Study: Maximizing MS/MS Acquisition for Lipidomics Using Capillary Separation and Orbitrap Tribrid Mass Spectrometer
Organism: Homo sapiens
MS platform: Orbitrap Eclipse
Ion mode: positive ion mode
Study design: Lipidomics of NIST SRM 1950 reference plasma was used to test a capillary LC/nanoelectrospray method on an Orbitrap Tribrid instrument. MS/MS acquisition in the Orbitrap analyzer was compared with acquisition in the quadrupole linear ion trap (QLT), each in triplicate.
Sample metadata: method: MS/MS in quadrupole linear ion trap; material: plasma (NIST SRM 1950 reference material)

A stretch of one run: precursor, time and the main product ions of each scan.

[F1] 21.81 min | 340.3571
56.958=95 / 70.017=28 / 71.013=46 / 82.993=40 / 97.122=37 / 100.113=36 / 102.080=88 / 210.196=30 /
283.134=100 / 284.214=61

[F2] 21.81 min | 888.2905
81.032=15 / 95.040=15 / 109.090=9 / 123.087=5 / 155.143=18 / 267.267=16 / 310.336=100 / 315.384=13 /
441.309=7 / 442.329=8

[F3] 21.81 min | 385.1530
149.013=46 / 165.031=55 / 221.131=27 / 223.076=48 / 225.050=74 / 226.049=33 / 227.026=100 / 239.014=29 /
297.086=30 / 301.029=40

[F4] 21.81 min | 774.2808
146.941=11 / 184.066=100 / 426.796=11 / 468.752=9 / 476.122=20 / 510.991=17 / 520.035=15 / 542.883=12 /
593.614=22 / 605.926=7

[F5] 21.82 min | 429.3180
165.162=100 / 247.275=14 / 261.324=11 / 275.264=12 / 289.338=14 / 303.342=15 / 317.370=10 / 373.388=9 /
401.426=17 / 411.492=10

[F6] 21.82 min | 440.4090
57.047=13 / 70.996=23 / 94.979=16 / 109.036=15 / 184.155=15 / 217.152=44 / 283.249=27 / 328.083=27 /
340.302=100 / 384.082=22

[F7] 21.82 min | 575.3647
85.032=7 / 95.086=8 / 111.019=6 / 139.092=6 / 183.951=7 / 351.043=7 / 463.253=94 / 463.871=6 /
519.309=100 / 557.307=7

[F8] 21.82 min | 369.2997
56.952=36 / 149.013=86 / 150.002=56 / 167.007=62 / 168.002=52 / 282.039=21 / 299.134=36 / 300.086=100 /
308.283=16 / 328.163=21

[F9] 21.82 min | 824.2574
86.048=5 / 184.051=100 / 185.023=23 / 186.085=6 / 641.504=7

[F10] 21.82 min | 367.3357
56.985=34 / 81.004=9 / 95.081=9 / 159.158=13 / 197.026=100 / 255.145=21 / 283.128=12 / 311.210=64 /
339.209=16 / 349.261=20

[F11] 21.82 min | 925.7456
146.891=6 / 305.933=5 / 322.324=6 / 443.393=6 / 469.430=38 / 479.298=100 / 479.765=14 / 563.893=5 /
622.733=5 / 683.326=6

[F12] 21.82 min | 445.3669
56.973=40 / 69.024=39 / 83.016=41 / 98.984=47 / 139.091=100 / 140.141=44 / 165.052=42 / 204.099=44 /
308.250=46 / 360.033=38

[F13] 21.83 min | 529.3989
57.037=3 / 104.065=23 / 105.083=5 / 109.099=3 / 127.149=16 / 184.063=33 / 185.066=9 / 243.151=3 /
369.343=100 / 512.436=8

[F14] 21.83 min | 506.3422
123.043=11 / 314.309=39 / 315.308=100 / 315.901=3 / 411.159=2 / 451.268=5

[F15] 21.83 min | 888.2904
81.053=20 / 82.965=7 / 95.090=15 / 155.198=18 / 267.212=17 / 268.314=22 / 310.194=77 / 311.207=100 /
441.264=11 / 443.353=8

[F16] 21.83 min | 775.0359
184.011=34 / 268.216=51 / 383.773=83 / 425.738=54 / 467.804=72 / 509.879=100 / 513.813=57 / 541.979=84 /
578.018=37 / 605.052=57

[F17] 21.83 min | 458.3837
127.164=100 / 139.080=15 / 152.985=18 / 180.973=40 / 199.100=41 / 203.083=45 / 217.091=14 / 308.360=50 /
315.197=20 / 402.445=19

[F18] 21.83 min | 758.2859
184.050=100 / 185.070=15 / 298.950=5 / 300.120=10 / 356.088=4 / 416.038=4 / 475.955=5 / 477.018=6 /
519.974=5 / 520.975=6

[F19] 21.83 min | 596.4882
123.150=15 / 137.104=6 / 283.253=10 / 299.028=8 / 340.290=100 / 398.330=6 / 455.403=10 / 464.300=6 /
543.483=10 / 578.473=6

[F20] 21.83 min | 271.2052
56.996=100 / 80.970=71 / 88.089=76 / 95.070=52 / 109.043=64 / 142.031=68 / 147.016=79 / 211.082=46 /
215.156=79 / 229.088=93

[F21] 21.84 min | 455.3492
71.078=15 / 80.975=11 / 123.084=20 / 149.114=20 / 167.104=15 / 184.043=14 / 213.189=13 / 231.106=100 /
399.255=12 / 437.316=16

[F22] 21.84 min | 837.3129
81.030=35 / 135.119=35 / 151.039=23 / 168.131=100 / 184.008=78 / 198.190=50 / 265.319=37 / 416.070=15 /
469.397=24 / 581.078=17

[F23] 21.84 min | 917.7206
469.408=53 / 470.368=100 / 471.415=55

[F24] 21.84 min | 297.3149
54.989=37 / 56.988=37 / 68.993=19 / 73.038=19 / 81.026=25 / 91.022=19 / 97.075=14 / 225.091=35 /
226.975=100 / 281.052=13

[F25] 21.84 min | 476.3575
149.058=53 / 167.018=59 / 221.023=85 / 225.024=92 / 239.048=100 / 295.097=85 / 299.013=99 / 364.140=29 /
369.147=90 / 381.328=33

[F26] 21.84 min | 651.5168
184.138=100 / 185.078=17 / 205.164=7 / 339.377=8 / 387.316=8 / 395.273=8 / 483.296=7 / 539.356=28 /
595.292=36 / 595.700=7

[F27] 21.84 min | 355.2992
56.947=17 / 73.097=61 / 91.094=64 / 187.094=15 / 249.236=11 / 267.166=10 / 268.907=14 / 285.012=100 /
299.132=13 / 337.283=9

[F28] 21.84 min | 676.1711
81.099=83 / 95.005=70 / 180.173=43 / 184.118=48 / 198.110=95 / 383.727=75 / 425.750=71 / 467.825=68 /
509.935=50 / 551.939=100

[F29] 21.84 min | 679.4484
437.226=4 / 439.224=3 / 493.307=29 / 495.368=13 / 549.381=94 / 551.361=9 / 605.400=100 / 607.395=4 /
623.377=3 / 661.501=62

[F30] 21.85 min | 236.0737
55.950=13 / 56.982=59 / 57.968=18 / 76.938=17 / 95.033=60 / 104.059=17 / 140.969=71 / 179.095=22 /
180.048=40 / 219.043=100
